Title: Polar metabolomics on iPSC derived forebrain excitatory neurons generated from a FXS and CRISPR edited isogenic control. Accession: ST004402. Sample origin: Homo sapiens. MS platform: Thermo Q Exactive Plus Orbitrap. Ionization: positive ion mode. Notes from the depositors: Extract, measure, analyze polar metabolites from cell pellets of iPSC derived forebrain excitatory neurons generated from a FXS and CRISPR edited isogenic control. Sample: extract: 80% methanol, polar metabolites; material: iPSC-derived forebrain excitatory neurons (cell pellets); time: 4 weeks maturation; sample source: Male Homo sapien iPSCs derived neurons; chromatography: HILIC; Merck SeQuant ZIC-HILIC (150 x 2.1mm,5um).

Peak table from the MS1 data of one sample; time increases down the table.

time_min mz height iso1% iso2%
4.32 131.082 7.1e4 - -
4.32 168.102 5.8e4 - -
4.32 185.092 4.0e4 - -
4.32 102.055 3.9e4 - -
4.32 137.059 3.7e4 - -
4.32 162.066 3.1e4 - -
4.35 157.988 6.1e4 - -
4.35 132.089 4.1e4 - -
4.37 137.082 2.7e5 - -
4.37 455.185 2.0e5 24 -
4.37 155.093 6.8e4 - -
4.37 114.111 5.8e4 - -
4.37 142.061 4.0e4 - -
4.37 111.044 3.8e4 - -
4.37 192.077 3.4e4 - -
4.40 101.071 3.1e5 - -
4.40 267.173 1.5e5 - -
4.40 266.079 9.9e4 - -
4.40 140.038 7.2e4 - -
4.40 225.123 3.9e4 - -
4.40 264.196 3.2e4 - -
4.42 88.022 1.6e5 - -
4.42 134.027 1.2e5 - -
4.42 433.203 5.8e4 - -
4.42 416.373 5.5e4 - -
4.42 120.066 4.4e4 - -
4.42 325.179 4.3e4 - -
4.42 211.144 3.6e4 - -
4.44 149.082 1.9e5 - -
4.44 118.082 8.8e4 - -
4.44 207.124 4.9e4 - -
4.44 230.139 4.7e4 - -
4.44 154.061 4.3e4 - -
4.44 756.550 3.3e4 - -
4.47 84.081 2.5e5 - -
4.47 180.102 2.2e5 - -
4.47 141.102 1.4e5 - -
4.47 260.071 1.3e5 - -
4.47 118.091 9.1e4 - -
4.47 200.084 7.8e4 - -
